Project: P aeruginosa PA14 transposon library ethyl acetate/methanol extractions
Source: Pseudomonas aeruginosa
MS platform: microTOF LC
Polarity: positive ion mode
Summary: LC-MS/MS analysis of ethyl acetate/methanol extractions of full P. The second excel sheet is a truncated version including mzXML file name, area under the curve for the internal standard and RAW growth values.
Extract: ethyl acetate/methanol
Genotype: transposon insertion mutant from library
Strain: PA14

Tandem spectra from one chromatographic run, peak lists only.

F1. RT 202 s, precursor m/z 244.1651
strong (>30%): 159.066 244.167
medium (5-30%): 144.081 153.053 160.072 161.073 172.077 173.084 175.061 184.071 186.093 214.930

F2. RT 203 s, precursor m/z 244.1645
strong (>30%): 159.068 172.078 242.161 244.168
medium (5-30%): 98.064 130.052 154.072 158.054 160.075 162.058 175.061 176.074 202.082 226.137

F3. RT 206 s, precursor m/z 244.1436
strong (>30%): 146.061 159.068 175.055 197.082 212.098
medium (5-30%): 130.055 144.035 160.073 161.044 172.070 173.080 183.069 188.071 216.100

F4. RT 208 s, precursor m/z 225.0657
strong (>30%): 179.058 207.051
medium (5-30%): 152.045 170.064 180.060 181.065 197.072 208.054 225.069
weak (<5%): 115.046 122.965 130.043 147.057 153.048

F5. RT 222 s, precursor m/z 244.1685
strong (>30%): 159.067 244.169
medium (5-30%): 160.070 172.075 184.074 242.150
weak (<5%): 77.037 130.061 152.093 173.078 175.061 185.079 186.087 198.100

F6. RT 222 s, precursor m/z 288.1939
strong (>30%): 175.062 198.091 288.197
medium (5-30%): 158.068 159.070 160.070 172.071 176.068 184.076 190.078 226.118 270.182 271.183 286.183

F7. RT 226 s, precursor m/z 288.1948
strong (>30%): 159.066 184.074 198.091 270.184 288.197
medium (5-30%): 160.071 172.076 183.070 185.084 186.087 199.103 212.099 271.188 286.181

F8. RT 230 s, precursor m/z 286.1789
strong (>30%): 159.064 184.076 286.181
medium (5-30%): 146.060 158.057 162.053 183.062 185.081 198.094 199.088 202.079 212.111 226.124 270.177

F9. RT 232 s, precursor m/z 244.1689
strong (>30%): 159.067 244.170
medium (5-30%): 160.072 172.075 184.075 185.081 242.154
weak (<5%): 168.080 173.080 186.084

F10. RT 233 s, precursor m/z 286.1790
strong (>30%): 159.066 184.073 198.091 286.179
medium (5-30%): 144.043 158.062 162.048 172.073 175.061 183.068 185.083 188.069 225.138 284.238

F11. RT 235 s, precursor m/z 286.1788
strong (>30%): 159.067 172.075 184.073 198.092 286.178
medium (5-30%): 158.057 162.052 174.055 175.063 183.061 185.087 186.082 226.125 270.190

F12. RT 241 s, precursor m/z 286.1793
strong (>30%): 159.068 175.063 184.074 198.090 286.178
medium (5-30%): 160.075 162.056 172.076 173.077 183.067 185.081 186.086 214.117 240.141

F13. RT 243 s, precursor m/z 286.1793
strong (>30%): 159.067 184.074 198.089 286.182
medium (5-30%): 158.057 160.073 162.053 167.075 172.076 175.065 183.066 186.064 199.095 240.140

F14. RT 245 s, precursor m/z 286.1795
strong (>30%): 159.067 184.075 198.089 286.180
medium (5-30%): 146.061 158.058 160.071 162.056 172.074 175.061 183.066 185.079 186.063 199.098

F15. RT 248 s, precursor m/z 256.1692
strong (>30%): 159.068 175.058 184.076 186.051
medium (5-30%): 146.054 151.002 151.080 158.054 160.064 168.081 176.074 185.085 201.078 216.100

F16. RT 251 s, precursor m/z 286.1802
strong (>30%): 159.068 184.075 198.091 286.180
medium (5-30%): 158.060 162.054 172.073 175.062 183.067 185.082 186.082 188.070 199.097 226.123

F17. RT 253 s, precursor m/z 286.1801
strong (>30%): 159.066 184.074 198.090 286.180
medium (5-30%): 158.058 160.072 162.054 172.074 175.061 183.066 185.080 186.085 188.069 212.109

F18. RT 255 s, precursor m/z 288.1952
strong (>30%): 159.067 286.180 288.195
medium (5-30%): 158.058 160.073 162.053 172.076 175.061 183.066 184.074 185.079 186.086 198.091 199.093

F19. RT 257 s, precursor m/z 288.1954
strong (>30%): 159.066 286.181 288.196
medium (5-30%): 158.058 160.071 162.053 172.074 175.063 183.067 184.073 185.082 186.087 198.090 199.094

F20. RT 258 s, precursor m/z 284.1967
strong (>30%): 158.057 159.065 184.074 198.089
medium (5-30%): 146.055 160.073 162.055 172.074 175.060 183.066 186.057 202.084 212.105 240.138

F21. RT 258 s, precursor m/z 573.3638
strong (>30%): 286.180 287.186 288.194
medium (5-30%): 174.050 233.101 289.201 301.238 355.156 378.782 383.835 546.401
weak (<5%): 285.205 376.082 398.090

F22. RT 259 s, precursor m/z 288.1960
strong (>30%): 159.067 288.196
medium (5-30%): 158.060 160.072 162.053 172.075 175.063 184.075 185.077 186.087 198.090 199.095 286.181
weak (<5%): 183.067

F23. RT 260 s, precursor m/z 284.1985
strong (>30%): 184.074 198.091
medium (5-30%): 158.058 159.066 162.054 172.075 175.060 183.068 185.081 186.060 199.094 212.104 226.124 240.137

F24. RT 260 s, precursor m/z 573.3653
strong (>30%): 286.179
medium (5-30%): 287.181 288.192 289.198
weak (<5%): 198.089

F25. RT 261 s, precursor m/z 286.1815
strong (>30%): 159.067 184.075 198.091 286.181
medium (5-30%): 158.059 162.053 172.075 175.062 183.068 185.081 186.082 199.094 212.104 240.137

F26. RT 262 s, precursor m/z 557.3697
strong (>30%): 270.184 272.202 286.181 287.187 288.197
medium (5-30%): 198.085 269.998 271.186 273.199 289.191 308.170 397.327
weak (<5%): 285.205 376.268

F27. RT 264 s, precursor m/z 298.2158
strong (>30%): 159.069 172.074 298.213
medium (5-30%): 158.056 159.146 160.075 173.077 183.070 184.072 186.113 197.076 198.098 199.103 296.192

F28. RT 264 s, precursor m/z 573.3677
strong (>30%): 286.178 288.194
medium (5-30%): 123.121 188.071 191.073 202.091 219.175 266.188 272.199 285.211 286.067 287.179 289.204 416.341

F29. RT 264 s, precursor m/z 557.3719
strong (>30%): 270.181 272.202 286.176 288.192
medium (5-30%): 159.057 162.037 173.084 186.101 271.181 273.200 287.179 289.209 299.173 540.338

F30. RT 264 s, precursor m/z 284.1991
strong (>30%): 146.061 159.066 162.054 172.073 175.064 184.074 185.080 186.058 188.067 198.091
medium (5-30%): 174.050 212.105 226.120 284.195
